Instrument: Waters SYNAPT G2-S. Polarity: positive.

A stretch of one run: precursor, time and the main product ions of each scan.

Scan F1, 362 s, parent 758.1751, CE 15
strong (>30%): 281.0336 340.9978
medium (5-30%): 147.0558 207.0236 221.0711 221.0768 223.0646 266.9800 267.0131 282.0359 283.0294 326.9436 326.9501 327.9465 342.0014 355.0496 356.0470 415.0077 416.0062 429.0539 429.0663 431.0601 503.0778 504.0720 758.1695
weak (<5%): 74.0422 147.0744 207.0164 208.0212 295.0849 327.8610 391.7353 400.9624 417.0191 430.0651 566.5227

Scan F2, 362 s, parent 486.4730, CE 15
strong (>30%): 394.4109 486.4724
medium (5-30%): 186.0851 212.2226 212.2282 227.2428 240.2519 270.0967 326.8290 394.4212 395.4246 396.4209 397.4296 452.3343
weak (<5%): 78.9792 98.9771 124.0672 138.9427 164.0713 214.2336 216.1002 221.0676 226.2372 227.0909 247.0294 268.0821 271.0960 278.1258 287.9576 303.0348 323.1309 351.1377 370.3744 392.0131 428.3283 475.1575

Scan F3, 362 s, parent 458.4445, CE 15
strong (>30%): 212.2245 366.3892 458.4432
medium (5-30%): 91.0494 213.2265 415.3960 445.1400
weak (<5%): 111.0711 152.0602 159.1068 165.0791 188.1086 198.2102 206.0339 206.0705 212.2540 223.0992 236.2918 237.8536 246.0051 266.0712 287.7427 309.8431 324.3469 325.1070 325.7654 364.8513 367.3815 367.3940 368.3918 369.3993 370.9411 384.7388 401.1953 425.1854 435.7476

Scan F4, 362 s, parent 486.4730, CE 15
strong (>30%): 394.4186 486.4722
medium (5-30%): 100.0674 182.1820 198.2087 212.2225 240.2533 260.1117 395.4133 395.4281 474.5295
weak (<5%): 91.0508 111.0353 131.0787 146.0885 168.0932 187.0627 190.1102 213.2224 225.0980 239.0312 243.0863 250.0861 270.0933 283.1934 299.8377 321.9070 383.1042 394.1990 396.4231 412.0841 421.4447 439.9585 468.5601 468.7743 471.3468

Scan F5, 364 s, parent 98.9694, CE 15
strong (>30%): 92.9750

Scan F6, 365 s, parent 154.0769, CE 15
strong (>30%): 70.0591 70.9281 71.0098 96.9494 98.0546 109.0734 116.0450 124.0935 136.0675 141.9237 142.8325 150.8552
medium (5-30%): 55.8933 65.0367 136.0721 143.8617

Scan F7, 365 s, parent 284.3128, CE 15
strong (>30%): 284.3127
medium (5-30%): 77.0332 93.0632 116.9250 150.8612 161.0841 186.1002 187.9696 196.1022 204.9723 208.0641 223.8887 240.0942 248.3004 251.9644
weak (<5%): 78.9818 96.0735 127.0060 156.0696 160.0275 166.0797 169.0889 211.0965 217.0177 243.0520 251.2063

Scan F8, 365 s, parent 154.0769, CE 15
strong (>30%): 83.8973 95.0524 107.4100 154.0783

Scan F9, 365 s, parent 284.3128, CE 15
strong (>30%): 284.3159
medium (5-30%): 91.0491 97.0723 108.0735 119.0783 121.0588 153.0114 155.0719 166.8614 168.1273 184.1222 201.0990 223.0319 243.1169 269.1853 284.3092
weak (<5%): 93.0642 94.0603 116.9258 122.0890 139.1132 148.0844 160.0456 187.0649 188.0955 197.1073 202.9558 207.0912 212.1990 243.9082 248.9740 266.9797

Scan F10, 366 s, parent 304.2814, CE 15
strong (>30%): 91.0490 212.2248 304.2808
medium (5-30%): 188.1085
weak (<5%): 53.9338 58.0611 65.0349 78.9780 78.9818 91.0699 92.0520 98.9382 114.1209 142.0795 165.2106 167.1962 182.1052 184.0740 185.0667 196.0317 196.9328 213.2259 227.2721 234.1023 247.8286 248.0866 266.3088

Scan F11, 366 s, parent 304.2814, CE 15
strong (>30%): 212.2244 304.2819
medium (5-30%): 91.0493 213.2256
weak (<5%): 58.0608 84.0385 92.0523 97.0594 110.0506 121.0587 134.0504 134.9351 136.1051 145.0653 152.0656 155.0747 162.1200 166.0199 175.0556 175.0605 182.0700 186.9622 189.0976 190.0756 191.0182 212.1793 214.2277 214.2326 217.0723 221.1168 224.0808 234.1034 240.7714 260.0687 266.9863 287.1259

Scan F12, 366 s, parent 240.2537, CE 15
strong (>30%): 121.9937 171.8973 236.8838 240.2541
medium (5-30%): 64.0457 70.0600 93.0556 96.0158 99.9181 108.9778 114.0014 115.0476 116.8388 117.0623 119.9648 121.0805 123.0201 127.0241 132.0690 135.0754 138.0759 148.0880 152.0541 169.8634 170.8072 172.0810 177.1263 183.0768 183.0916 184.2287 197.1195 206.0677 214.0824 215.0269 220.0458 221.1821

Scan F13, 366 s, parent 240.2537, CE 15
strong (>30%): 240.2551
medium (5-30%): 61.9406 95.0415 107.0766 123.0742 134.0880 135.0722 144.0549 150.0837 156.9553 175.0724 213.0284 226.0774
weak (<5%): 93.0634 122.0890 131.0553 178.0447 180.0890 182.8979 184.0658 185.0223 210.0136 226.0500

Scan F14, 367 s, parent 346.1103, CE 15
strong (>30%): 85.0964 91.0491 93.0642 107.0765 135.0738 145.0578 226.0930 240.2496 242.2250 249.1020 254.2381 256.2478 285.9253 290.8831 332.2031
medium (5-30%): 85.0223 116.9248 136.1030 150.0109 153.0806 160.0316 175.1223 178.0747 180.0905 186.9622 189.0653 191.0605 220.1007 228.1478 238.2379 240.2558 241.2599 254.2712 274.9943 287.0913 331.1079

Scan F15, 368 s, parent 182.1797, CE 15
strong (>30%): 52.9464 55.0502 73.9519 74.0699 82.9262 86.9932 91.0470 91.0515 100.1105 104.9203 106.0580 111.0868 121.0323 121.9072 124.0712 136.0329 143.8385 146.9708 149.1135 156.0834 160.1222 165.0945
medium (5-30%): 63.8970 84.0786 97.0648 106.9223 143.8988 161.1398

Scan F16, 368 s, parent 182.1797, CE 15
strong (>30%): 82.9929 83.0815 91.0518 100.9738 102.9613 121.9110 154.0800 182.1802
medium (5-30%): 98.9696 100.1072 100.9673 126.0865 141.1255

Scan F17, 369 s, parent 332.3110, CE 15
strong (>30%): 240.2542 332.3110
medium (5-30%): 91.0488 241.2566
weak (<5%): 92.0523

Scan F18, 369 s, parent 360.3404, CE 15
strong (>30%): 268.2847 360.3406
medium (5-30%): 91.0494 269.2861
weak (<5%): 78.9799 95.0822 107.0797 121.0568 121.0609 150.0831 153.0843 163.0598 226.0884 233.8727 255.1347 261.8245 263.0777 270.2919 286.0822 308.2793 344.8796

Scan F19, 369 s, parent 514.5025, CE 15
strong (>30%): 422.4469 514.5038
medium (5-30%): 226.2401 240.2535 241.2604 423.4475
weak (<5%): 84.0826 91.0495 112.0703 145.0939 161.0608 210.2412 216.0728 227.0580 240.2463 295.0993 319.3010 325.6628 329.8264 342.1069 345.1187 356.3273 359.9877 387.1352 396.3323 399.0738 407.4519 407.7996 422.5042 424.4533 430.1028 447.8833 450.1712 455.3839 472.6946 512.9070

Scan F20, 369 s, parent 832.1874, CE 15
strong (>30%): 281.0334 355.0478
medium (5-30%): 73.0428 147.0560 207.0192 221.0700 222.0702 266.9838 283.0368 295.0928 340.9934 341.0013 341.9952 356.0493 357.0454 400.9596 415.0078 429.0656 832.1833 832.1994
weak (<5%): 175.1024 223.0710 267.9789 282.0311 282.0395 326.9424 326.9491 335.3773 358.0484 401.9540 460.9324 462.9191 525.3707 532.7332 643.3278 742.9083

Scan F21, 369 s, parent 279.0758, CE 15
strong (>30%): 201.0340 279.0781
medium (5-30%): 69.0674 95.0794 100.8503 153.0609 171.0230 173.0406 200.9057 202.0381 202.2356 237.7322 239.9345 264.1295
weak (<5%): 72.0396 72.0774 91.0491 108.0710 110.9469 114.0853 147.0251 158.9734 171.0301 183.0317 189.0806 192.0648 196.9478 202.1063 203.2513 223.0835 224.1102 237.1148 252.0995 258.9854 263.0618 264.1058

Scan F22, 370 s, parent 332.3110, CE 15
strong (>30%): 240.2541 332.3109
medium (5-30%): 91.0490 241.2572
weak (<5%): 92.0524

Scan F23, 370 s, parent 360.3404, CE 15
strong (>30%): 268.2830 360.3395
medium (5-30%): 91.0488 269.2870
weak (<5%): 58.0610 63.0516 79.0509 97.0594 117.0645 119.0760 135.0731 152.0976 154.0800 163.0887 181.0769 198.1043 241.0836 268.8411 271.0730 318.1187 318.2194 344.2741 346.2135

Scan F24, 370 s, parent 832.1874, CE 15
strong (>30%): 221.0712 281.0335 355.0479
medium (5-30%): 147.0561 207.0173 223.0668 266.9843 267.9852 282.0302 283.0349 326.9451 327.9500 340.9988 341.9979 356.0497 357.0451 400.9568 429.0618 504.0783 832.1913
weak (<5%): 131.0800 148.0557 207.0232 222.0829 225.0294 268.9813 280.0576 282.0396 295.0894 300.0424 358.0572 370.1071 415.0071 415.0172 415.0250 534.4416

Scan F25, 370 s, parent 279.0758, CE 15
strong (>30%): 201.0340 279.0764
medium (5-30%): 93.0626 125.0058 129.0622 145.0968 150.0831 154.0679 154.0761 157.0116 165.1571 173.0425 178.0959 178.1074 183.0230 187.0002 202.0399 218.1434 219.0988 232.1113 264.2224
weak (<5%): 91.0492 94.0451 97.0589 123.0727 129.0672 161.9616 163.0636 181.0119 182.0196 189.0781 196.0884 200.9738 234.0532 248.9707 248.9786

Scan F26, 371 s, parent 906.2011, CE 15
strong (>30%): 221.0717 281.0335 340.9968 355.0465 429.0649 906.2108
medium (5-30%): 73.0429 147.0580 149.0342 163.8325 207.0178 207.0225 207.9933 222.0710 266.9836 268.9783 341.9994 342.9955 356.0458 357.0466 399.3708 406.9889 429.0534 430.0652 430.1389 432.0649 484.4851 532.1150 542.9382 554.0632 628.8748 640.8341 716.5283 736.5964 834.1796 899.5012

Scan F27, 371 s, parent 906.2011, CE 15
strong (>30%): 221.0706 281.0343 340.9980 355.0474 356.0490 429.0619 906.2001
medium (5-30%): 73.0441 147.0567 207.0184 208.0237 222.0732 223.0739 266.9821 268.9817 282.0335 283.0309 295.0860 341.9951 342.9945 400.9607 415.0129 430.0622 431.0551 431.0700 432.0641 474.9734 503.0714 516.1113 524.4493 539.7576 636.5098 737.0448 890.0515
weak (<5%): 328.9371 522.4265

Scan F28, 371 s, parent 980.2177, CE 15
strong (>30%): 221.0714 281.0339 340.9967 355.0479 429.0641 980.2151
medium (5-30%): 73.0425 103.0976 147.0588 207.0198 266.1331 266.9814 282.0337 303.9393 341.9978 356.0509 415.0109 430.0618 431.0556 432.0618 503.0776 504.0824 505.0732 594.8263 594.9012 622.8758 655.6174 823.8017 827.4505 847.0962 860.2690 896.1851 912.3218 920.4731 962.2288 970.6141

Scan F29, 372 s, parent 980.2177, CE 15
strong (>30%): 221.0706 281.0349 340.9977 341.9971 429.0621 980.2122
medium (5-30%): 73.0420 147.0584 207.0203 282.0320 282.0392 283.0320 285.1817 295.0828 342.9929 355.0461 356.0343 356.0466 357.0414 364.8433 387.0655 400.9587 415.0155 421.3984 430.0612 431.0643 503.0729 504.0696 933.2147 976.1941 980.2311
weak (<5%): 326.9657 497.5409 588.1470 808.1879 908.0595

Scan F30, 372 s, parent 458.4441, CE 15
strong (>30%): 366.3789 366.3891 458.4427
medium (5-30%): 91.0485 107.0806 122.0765 143.0795 198.0750 198.1181 204.0982 212.2197 212.2251 257.0493 269.2500 335.1213 339.1497 367.3897 368.8450 388.1454 393.0109 449.3135
weak (<5%): 58.0626 191.0606 202.0877 213.2229 221.0863 246.0907 249.0361 255.1659 304.1243 321.1353 338.3337 342.1918 368.0858 368.3078 381.6812

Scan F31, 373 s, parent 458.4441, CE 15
strong (>30%): 212.2247 366.3873 458.4426
medium (5-30%): 213.2270 367.3910
weak (<5%): 76.0566 91.0501 92.0523 137.0551 148.9815 155.0801 156.9540 163.1076 170.0535 178.1203 199.2147 200.8954 207.1777 226.0743 227.0744 229.0696 242.0824 247.0276 248.1341 321.0673 337.0966 346.2889 359.3320 378.1373 385.1221 415.3123 419.1996 425.2437 431.2507 435.2802 441.8914

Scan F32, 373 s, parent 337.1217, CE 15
strong (>30%): 154.0764 182.0726
medium (5-30%): 93.0642 137.0513 139.0804 154.1333 155.0810 180.0540 205.0945 212.0668 231.8097 256.9529 271.2573 279.1095 282.2608 321.2004
weak (<5%): 53.9052 98.0524 109.0576 133.9013 142.0748 173.0483 175.1015 175.1607 189.0757 191.1044 191.9800 199.0338 202.0069 228.1098 244.0823 252.1203 259.2881 261.8635 272.8318 286.2320

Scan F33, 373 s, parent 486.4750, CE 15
strong (>30%): 394.4149 486.4731
medium (5-30%): 91.0491 212.2190 212.2260 232.1132 240.2526 241.2583 241.9250 260.1108 288.1023 319.3712 395.4072 395.4203 413.6884 423.4814
weak (<5%): 94.1055 94.9144 107.0427 128.0537 143.0403 145.0917 172.0742 173.0153 212.2706 231.2298 239.1024 278.9649 305.1398 310.8314 315.1087 336.2725 349.3242 351.1394 418.1005 463.6946

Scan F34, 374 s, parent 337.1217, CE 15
strong (>30%): 154.0776
medium (5-30%): 84.0846 93.0649 101.0603 107.0447 109.0612 137.0520 155.0808 166.9558 169.0182 174.0157 182.0652 182.0723 187.0298 237.2371 240.7911 242.0358 295.3553
weak (<5%): 83.0792 98.9682 115.0903 122.0297 122.0523 139.0602 163.0344 188.0246 191.1029 198.0769 203.0750 217.0761 227.0251 231.0220 251.1195 261.1081 265.0905 328.6601

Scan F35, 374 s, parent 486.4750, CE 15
strong (>30%): 212.2247 240.2542 394.4146 486.4795
medium (5-30%): 91.0470 119.0783 133.0958 187.0088 198.2135 201.0822 215.0877 242.2562 247.0276 260.1158 266.9525 270.0990 277.0991 280.2002 289.1136 292.0932 314.0893 328.1387 330.3054 349.3402 358.0745 365.9516 383.8624 387.1231 395.4166 395.4286 401.0148 409.0907 409.3277 438.8652 478.4043 482.8841

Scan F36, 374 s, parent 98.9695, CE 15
strong (>30%): 50.0637 56.9450 63.9595 66.9491 79.9540 83.0102

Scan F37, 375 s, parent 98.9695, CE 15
strong (>30%): 92.6704

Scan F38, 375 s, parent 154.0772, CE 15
strong (>30%): 76.0065 85.0026 89.0514 91.0595 126.0853 128.0182 132.1663 135.9175 150.9492
medium (5-30%): 52.9790 59.0049 89.9784 96.9182 98.1290 102.8625 106.0623 110.9913 138.9421

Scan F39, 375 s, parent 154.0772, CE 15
strong (>30%): 68.0453 108.0477 115.8381 122.0111 126.0852 154.0747

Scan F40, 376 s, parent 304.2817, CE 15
strong (>30%): 212.2244 304.2801
medium (5-30%): 91.0488 213.2271
weak (<5%): 55.0112 56.0065 58.0621 60.9760 105.0624 117.0636 118.9854 133.0537 133.0605 138.0852 150.0630 153.9615 174.0524 177.0066 179.9674 180.0172 194.0599 196.0624 199.8136 204.1279 204.8334 213.2324 216.1251 231.0979 232.7544 234.0177 234.1879 250.0412 259.8944 265.0904 266.9844 286.1262
